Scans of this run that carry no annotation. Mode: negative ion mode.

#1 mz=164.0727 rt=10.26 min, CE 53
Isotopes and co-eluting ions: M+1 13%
Very strong [over 50%]	61.4987 98.6895 91.9917 138.2737 86.8251 68.4827 51.6103 59.0946 79.4741 52.8908

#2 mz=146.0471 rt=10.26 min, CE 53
Very strong [over 50%]	91.9908 137.1484 69.9134 62.9526

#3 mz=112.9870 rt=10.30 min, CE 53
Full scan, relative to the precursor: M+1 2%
Very strong [over 50%]	68.9959

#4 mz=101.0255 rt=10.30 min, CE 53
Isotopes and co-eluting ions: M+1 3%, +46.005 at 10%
Very strong [over 50%]	84.9518 101.0257
Strong [15 to 50%]	57.0344 91.9908

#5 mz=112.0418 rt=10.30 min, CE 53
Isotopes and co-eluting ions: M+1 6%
Very strong [over 50%]	91.9921
Strong [15 to 50%]	60.9208 91.1089

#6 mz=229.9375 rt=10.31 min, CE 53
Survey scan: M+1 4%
Very strong [over 50%]	68.9959 97.9323
Strong [15 to 50%]	91.9903 69.9995 178.8619 69.0715
Medium [4 to 15%]	88.0846

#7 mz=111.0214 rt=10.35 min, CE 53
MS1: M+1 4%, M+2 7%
Very strong [over 50%]	111.0215
Weak [up to 4%]	69.8063 90.4532 50.2258

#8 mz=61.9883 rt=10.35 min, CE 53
Very strong [over 50%]	61.9883

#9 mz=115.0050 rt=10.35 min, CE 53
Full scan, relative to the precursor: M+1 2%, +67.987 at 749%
Very strong [over 50%]	71.0140
Strong [15 to 50%]	115.0054 91.9922

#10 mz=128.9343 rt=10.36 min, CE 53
Very strong [over 50%]	84.9438
Strong [15 to 50%]	73.2895 50.6950 55.0676

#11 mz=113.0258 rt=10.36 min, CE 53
Very strong [over 50%]	68.9959

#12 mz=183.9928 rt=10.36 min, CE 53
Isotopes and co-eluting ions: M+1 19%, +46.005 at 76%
Very strong [over 50%]	68.9959
Strong [15 to 50%]	69.9994 91.9929 113.9907
Medium [4 to 15%]	169.0004 57.9760

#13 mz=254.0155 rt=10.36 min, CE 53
Very strong [over 50%]	61.9883
Medium [4 to 15%]	91.9933 150.7005 86.2759 67.6155 141.2209 60.4012 59.8770 122.1704 50.9001

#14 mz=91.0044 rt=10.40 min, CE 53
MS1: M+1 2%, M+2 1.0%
Very strong [over 50%]	58.1577 56.8187

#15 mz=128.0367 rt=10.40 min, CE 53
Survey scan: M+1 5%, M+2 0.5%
Very strong [over 50%]	128.0367
Weak [up to 4%]	91.9918 65.9790 90.9153 50.9169

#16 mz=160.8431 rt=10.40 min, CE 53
Very strong [over 50%]	160.8434
Medium [4 to 15%]	91.9918 152.9355 71.0144 89.9227

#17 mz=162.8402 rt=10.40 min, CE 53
Very strong [over 50%]	162.8403
Strong [15 to 50%]	75.7209
Medium [4 to 15%]	94.3884 87.6491 55.7358 84.7421 62.4526

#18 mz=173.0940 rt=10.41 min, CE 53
Very strong [over 50%]	154.9485 129.1054 173.0950 76.9703
Strong [15 to 50%]	116.0731 94.0197 71.0141 60.0159 56.9868

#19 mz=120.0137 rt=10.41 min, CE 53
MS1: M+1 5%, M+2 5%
Very strong [over 50%]	59.9318 115.9900 70.9930 59.9288

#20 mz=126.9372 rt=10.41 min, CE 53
Very strong [over 50%]	82.9466
Strong [15 to 50%]	91.9892 62.9049

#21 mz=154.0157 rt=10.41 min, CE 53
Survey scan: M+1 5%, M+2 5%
Very strong [over 50%]	154.0154 91.9929 140.9482 79.9886 68.9475 56.9318

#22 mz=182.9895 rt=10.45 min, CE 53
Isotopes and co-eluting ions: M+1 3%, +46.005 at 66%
Very strong [over 50%]	68.9959
Strong [15 to 50%]	112.9871

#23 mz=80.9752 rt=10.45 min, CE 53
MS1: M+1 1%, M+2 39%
Very strong [over 50%]	71.0563 60.4090 50.3095

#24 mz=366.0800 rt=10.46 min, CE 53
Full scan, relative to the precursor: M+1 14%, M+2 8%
Very strong [over 50%]	366.0812 128.0367
Strong [15 to 50%]	91.9944 143.0472 91.9892 74.0251 147.0928 250.7163 134.0267 116.0918

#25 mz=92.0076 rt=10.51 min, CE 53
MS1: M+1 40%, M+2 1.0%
Very strong [over 50%]	79.0911 60.3400 76.6043 72.7680 56.4557 60.2466 59.1887 50.0887 60.3966 63.2152

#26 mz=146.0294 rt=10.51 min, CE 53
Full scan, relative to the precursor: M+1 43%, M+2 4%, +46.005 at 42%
Very strong [over 50%]	74.0250 84.0459 143.1236 54.0239 96.0312

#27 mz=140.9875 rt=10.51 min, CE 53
Very strong [over 50%]	80.9655 91.9899 60.3674 106.1619 114.4560 107.9168
Strong [15 to 50%]	134.2486 51.1665 68.4179 62.2434

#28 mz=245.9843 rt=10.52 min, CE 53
Very strong [over 50%]	61.9883
Medium [4 to 15%]	82.2660 55.8139 157.5199 59.9898 53.8842 68.2988 100.7531 54.7764 57.3661

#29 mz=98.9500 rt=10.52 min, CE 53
Very strong [over 50%]	98.9499
Strong [15 to 50%]	82.9545
Weak [up to 4%]	91.9928 59.9378

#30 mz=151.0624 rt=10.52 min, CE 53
Very strong [over 50%]	108.0217
Strong [15 to 50%]	126.0328 71.0144

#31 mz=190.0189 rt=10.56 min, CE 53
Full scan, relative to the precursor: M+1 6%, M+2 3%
Very strong [over 50%]	112.0418
Strong [15 to 50%]	68.0510 112.0356 91.9897

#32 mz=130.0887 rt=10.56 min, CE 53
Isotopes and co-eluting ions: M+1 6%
Very strong [over 50%]	130.0885
Strong [15 to 50%]	61.9884
Medium [4 to 15%]	75.0037 79.0422

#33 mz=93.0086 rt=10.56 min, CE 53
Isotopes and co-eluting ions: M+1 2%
Very strong [over 50%]	93.0103 65.0145
Strong [15 to 50%]	85.2058

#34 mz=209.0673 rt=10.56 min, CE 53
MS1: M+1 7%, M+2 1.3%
Very strong [over 50%]	71.2656 146.3591 147.0069 61.4211 73.1985 86.7105

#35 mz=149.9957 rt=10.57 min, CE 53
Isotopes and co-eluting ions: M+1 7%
Very strong [over 50%]	51.6349 62.0084 53.4686

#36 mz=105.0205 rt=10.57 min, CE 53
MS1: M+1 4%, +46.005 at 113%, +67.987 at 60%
Very strong [over 50%]	105.0207
Strong [15 to 50%]	59.0138 72.9934 75.0092
Medium [4 to 15%]	51.9388

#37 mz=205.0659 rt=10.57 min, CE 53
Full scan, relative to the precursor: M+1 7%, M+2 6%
Very strong [over 50%]	91.9906
Strong [15 to 50%]	89.1287 69.2000 85.3051 74.3020 78.8977 70.8024

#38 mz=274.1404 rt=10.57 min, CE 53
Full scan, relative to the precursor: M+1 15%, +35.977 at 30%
Very strong [over 50%]	91.9886 274.1404 91.9936 257.2910
Strong [15 to 50%]	69.0392 73.9904

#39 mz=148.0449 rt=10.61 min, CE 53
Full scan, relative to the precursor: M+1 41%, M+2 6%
Very strong [over 50%]	51.7451 82.9858 97.4664 82.4640

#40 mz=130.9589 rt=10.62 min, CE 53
Very strong [over 50%]	91.9926 88.0411 55.4606 60.6094 76.4911 78.1238 63.5619 60.6924 65.9589

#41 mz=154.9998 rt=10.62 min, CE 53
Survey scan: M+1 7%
Very strong [over 50%]	55.0187 51.2469
Strong [15 to 50%]	155.0000 119.3800 145.5852 61.9346 54.4831 65.5457 58.4759

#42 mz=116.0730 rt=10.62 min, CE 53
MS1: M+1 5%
Very strong [over 50%]	116.0731
Strong [15 to 50%]	91.9899 74.0254 101.8606

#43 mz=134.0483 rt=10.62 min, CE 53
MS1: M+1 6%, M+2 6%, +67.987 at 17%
Very strong [over 50%]	134.0488 91.9898
Strong [15 to 50%]	107.0376 80.8837

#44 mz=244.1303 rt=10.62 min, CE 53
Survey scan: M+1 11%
Very strong [over 50%]	116.4654 64.5016 143.6807 182.9108 61.2018 57.0397 64.3474 57.9195 56.4253

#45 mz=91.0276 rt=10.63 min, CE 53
Very strong [over 50%]	67.0740 65.9498 50.8828 53.6233 62.3749

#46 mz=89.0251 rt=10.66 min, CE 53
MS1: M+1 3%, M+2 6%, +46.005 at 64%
Very strong [over 50%]	89.0251
Weak [up to 4%]	71.0139 60.9931 87.0099 57.9810

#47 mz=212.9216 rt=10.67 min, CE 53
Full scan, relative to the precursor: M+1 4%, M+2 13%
Very strong [over 50%]	91.9898 128.9612
Strong [15 to 50%]	91.9950 52.0804

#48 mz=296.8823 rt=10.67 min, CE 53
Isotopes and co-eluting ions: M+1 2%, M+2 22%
Very strong [over 50%]	128.9612 91.9902 96.9614 236.1421

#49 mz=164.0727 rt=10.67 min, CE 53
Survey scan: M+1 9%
Very strong [over 50%]	147.0467 72.0093
Strong [15 to 50%]	164.0735 91.9911

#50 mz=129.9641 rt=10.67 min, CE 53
Very strong [over 50%]	88.0412 98.1311 75.0903 65.9738

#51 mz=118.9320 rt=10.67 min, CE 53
Very strong [over 50%]	102.1482 56.8244 51.0754

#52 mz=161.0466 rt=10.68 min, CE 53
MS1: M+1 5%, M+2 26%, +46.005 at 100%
Very strong [over 50%]	91.9935
Strong [15 to 50%]	57.0347 104.0746 71.0141

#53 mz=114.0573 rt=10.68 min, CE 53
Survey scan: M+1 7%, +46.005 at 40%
Very strong [over 50%]	114.0574
Strong [15 to 50%]	91.9890 81.4945

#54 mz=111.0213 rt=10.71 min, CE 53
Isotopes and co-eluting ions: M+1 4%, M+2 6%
Very strong [over 50%]	111.0214
Weak [up to 4%]	78.9594 63.9339 54.9016

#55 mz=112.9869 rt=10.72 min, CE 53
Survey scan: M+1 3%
Very strong [over 50%]	68.9959
Medium [4 to 15%]	91.9916

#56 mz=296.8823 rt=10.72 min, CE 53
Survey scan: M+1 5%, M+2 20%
Very strong [over 50%]	91.9914
Strong [15 to 50%]	128.9617 149.0407 216.1797

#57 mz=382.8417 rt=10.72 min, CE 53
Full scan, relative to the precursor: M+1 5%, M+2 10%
Very strong [over 50%]	91.9895 200.2106 195.1054 158.8085 176.9486 269.9407 62.0367

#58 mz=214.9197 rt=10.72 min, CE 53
Very strong [over 50%]	205.7248 150.6088 56.3703 68.5095 94.5976 63.1553 71.2474 61.6257 50.2744 53.7142

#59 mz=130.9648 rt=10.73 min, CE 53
Very strong [over 50%]	91.9896 91.9952
Strong [15 to 50%]	126.9236 124.9187

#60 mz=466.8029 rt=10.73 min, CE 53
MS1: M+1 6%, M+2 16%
Very strong [over 50%]	91.9929
Strong [15 to 50%]	91.9876 457.8607 308.3072 426.8517

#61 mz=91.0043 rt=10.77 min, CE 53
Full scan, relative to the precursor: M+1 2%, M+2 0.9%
Very strong [over 50%]	57.4361 53.2552 61.2570 85.6192 58.4497 51.3170

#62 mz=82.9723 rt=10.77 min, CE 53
Very strong [over 50%]	50.1040 53.9258 73.9057 50.8695

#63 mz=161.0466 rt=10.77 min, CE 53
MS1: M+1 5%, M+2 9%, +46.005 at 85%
Very strong [over 50%]	91.9895 91.9944
Strong [15 to 50%]	114.8457 119.9153

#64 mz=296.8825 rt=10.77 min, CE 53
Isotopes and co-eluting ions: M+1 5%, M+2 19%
Very strong [over 50%]	91.9898
Strong [15 to 50%]	198.2985 89.5703 124.6459 106.6152 89.0379 73.6460 56.2629 57.2920 55.5475

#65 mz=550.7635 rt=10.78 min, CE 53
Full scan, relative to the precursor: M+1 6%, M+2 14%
Very strong [over 50%]	91.9907 347.4025 66.9068 54.9315

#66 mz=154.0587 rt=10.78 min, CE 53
Very strong [over 50%]	91.9943 91.9881
Strong [15 to 50%]	92.4252 107.8326 107.2785 67.7843 138.2970 51.5481 53.6109

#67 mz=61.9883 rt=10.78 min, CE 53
Very strong [over 50%]	61.9884
Weak [up to 4%]	50.9695

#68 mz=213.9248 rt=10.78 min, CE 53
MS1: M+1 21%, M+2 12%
Very strong [over 50%]	91.9924 91.9725 62.3602 74.6367 142.3153 63.4448 64.9032 51.1937 64.1958 60.6829

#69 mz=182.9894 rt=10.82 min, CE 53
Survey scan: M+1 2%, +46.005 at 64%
Very strong [over 50%]	68.9959
Strong [15 to 50%]	112.9871

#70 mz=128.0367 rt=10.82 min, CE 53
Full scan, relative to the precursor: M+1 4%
Very strong [over 50%]	128.0367
Medium [4 to 15%]	108.2886 71.0942 65.7485 64.1806 50.7375

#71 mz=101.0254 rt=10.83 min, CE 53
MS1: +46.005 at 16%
Very strong [over 50%]	63.4238 91.9897 97.3034 83.7650 57.1057 62.0907 70.6456

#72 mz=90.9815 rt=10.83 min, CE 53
Very strong [over 50%]	73.9171 78.6409 70.5031 57.6490

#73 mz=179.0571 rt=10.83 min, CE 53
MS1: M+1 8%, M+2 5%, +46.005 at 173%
Very strong [over 50%]	143.0485 142.8815 91.9924 77.0205

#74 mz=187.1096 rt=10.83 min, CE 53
Very strong [over 50%]	91.9934 74.6441 150.1519 54.1200 95.2832 66.8601 53.9098

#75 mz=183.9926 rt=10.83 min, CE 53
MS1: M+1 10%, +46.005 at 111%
Very strong [over 50%]	68.9959
Strong [15 to 50%]	69.9993 113.9906 138.0488

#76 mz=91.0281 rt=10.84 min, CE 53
Very strong [over 50%]	68.1448 82.7268 60.8325 51.8850

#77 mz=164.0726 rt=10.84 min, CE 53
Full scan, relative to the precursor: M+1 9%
Very strong [over 50%]	91.9927 71.9967 120.9320 66.9336

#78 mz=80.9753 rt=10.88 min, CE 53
Very strong [over 50%]	64.4682 77.0131 63.6192 69.6579 78.2588 51.0118

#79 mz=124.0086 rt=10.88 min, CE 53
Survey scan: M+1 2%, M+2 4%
Very strong [over 50%]	79.9578
Strong [15 to 50%]	124.0089

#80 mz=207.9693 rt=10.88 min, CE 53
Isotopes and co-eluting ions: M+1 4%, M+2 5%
Very strong [over 50%]	79.9578
Strong [15 to 50%]	124.0088

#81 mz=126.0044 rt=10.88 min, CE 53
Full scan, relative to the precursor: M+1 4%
Very strong [over 50%]	81.9536
Strong [15 to 50%]	126.0047
Medium [4 to 15%]	81.9613

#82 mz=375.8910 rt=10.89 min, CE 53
Very strong [over 50%]	79.9579
Strong [15 to 50%]	124.0088
Medium [4 to 15%]	251.2066 360.7209 74.0234 178.0382 94.9417 72.8925

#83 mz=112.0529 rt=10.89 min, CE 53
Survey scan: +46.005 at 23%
Very strong [over 50%]	112.0531
Strong [15 to 50%]	106.0887 106.9210 85.0269 78.0150

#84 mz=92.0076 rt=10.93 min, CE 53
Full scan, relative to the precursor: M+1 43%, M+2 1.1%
Very strong [over 50%]	63.7911 65.6300 68.9724

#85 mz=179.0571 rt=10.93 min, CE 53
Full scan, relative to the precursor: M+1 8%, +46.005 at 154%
Very strong [over 50%]	91.9916 59.0139 71.0140
Strong [15 to 50%]	104.8894 79.0224

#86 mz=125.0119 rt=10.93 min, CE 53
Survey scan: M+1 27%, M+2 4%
Very strong [over 50%]	79.9578
Strong [15 to 50%]	80.9574 125.0133
Medium [4 to 15%]	80.9620

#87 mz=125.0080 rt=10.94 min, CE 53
Very strong [over 50%]	79.9578
Strong [15 to 50%]	80.9573
Medium [4 to 15%]	80.9620

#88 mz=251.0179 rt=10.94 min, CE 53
Very strong [over 50%]	79.9578 81.9537
Strong [15 to 50%]	124.0085 126.0047
Medium [4 to 15%]	81.9614 126.0130

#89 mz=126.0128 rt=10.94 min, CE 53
Very strong [over 50%]	81.9537
Medium [4 to 15%]	81.9613

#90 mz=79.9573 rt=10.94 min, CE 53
Very strong [over 50%]	79.9579
Medium [4 to 15%]	70.8537 58.6217

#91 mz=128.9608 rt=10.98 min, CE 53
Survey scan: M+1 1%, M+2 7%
Very strong [over 50%]	84.9438 54.9401 73.5770 62.4174 63.4442 50.3859 60.5026

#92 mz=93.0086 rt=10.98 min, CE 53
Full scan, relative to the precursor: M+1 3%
Very strong [over 50%]	93.0106 79.1730 87.9393 65.4875

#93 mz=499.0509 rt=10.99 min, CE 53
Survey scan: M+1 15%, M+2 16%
Very strong [over 50%]	79.9578 124.0088

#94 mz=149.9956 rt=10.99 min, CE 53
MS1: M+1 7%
Very strong [over 50%]	91.9909 149.9958
Strong [15 to 50%]	101.9172 58.9831 54.0168

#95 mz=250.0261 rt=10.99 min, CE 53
Very strong [over 50%]	79.9577
Strong [15 to 50%]	124.0087 80.9572
Medium [4 to 15%]	125.0125

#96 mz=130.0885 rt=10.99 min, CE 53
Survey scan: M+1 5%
Very strong [over 50%]	130.0889 91.9904
Medium [4 to 15%]	52.9077

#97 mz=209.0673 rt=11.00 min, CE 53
Very strong [over 50%]	91.9921 79.9578 167.2040
Strong [15 to 50%]	68.0973 61.0388 55.0641

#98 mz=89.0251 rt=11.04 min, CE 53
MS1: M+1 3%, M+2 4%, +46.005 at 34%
Very strong [over 50%]	89.0251
Weak [up to 4%]	71.0140 51.4416 74.1618 53.1537

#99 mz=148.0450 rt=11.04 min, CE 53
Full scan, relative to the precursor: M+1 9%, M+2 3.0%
Very strong [over 50%]	91.9918
Strong [15 to 50%]	73.9536 100.4079 62.1483 91.8010 50.3313 54.6072 55.3407

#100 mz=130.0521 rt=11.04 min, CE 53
Very strong [over 50%]	130.0522
Strong [15 to 50%]	128.0369 91.9929 88.0410

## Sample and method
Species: Mus musculus
Acquired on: Thermo Q Exactive Orbitrap
Study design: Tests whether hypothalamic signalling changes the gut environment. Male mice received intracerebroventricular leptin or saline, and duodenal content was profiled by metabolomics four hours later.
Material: duodenum intestinal content
Time: 4 h after injection
Dose: 3 µg per mouse
Treatment: intracerebroventricular leptin
Run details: chromatography: HILIC; Merck SeQuant ZIC-HILIC (150 x 2.1 mm, 5 µm)
Dataset: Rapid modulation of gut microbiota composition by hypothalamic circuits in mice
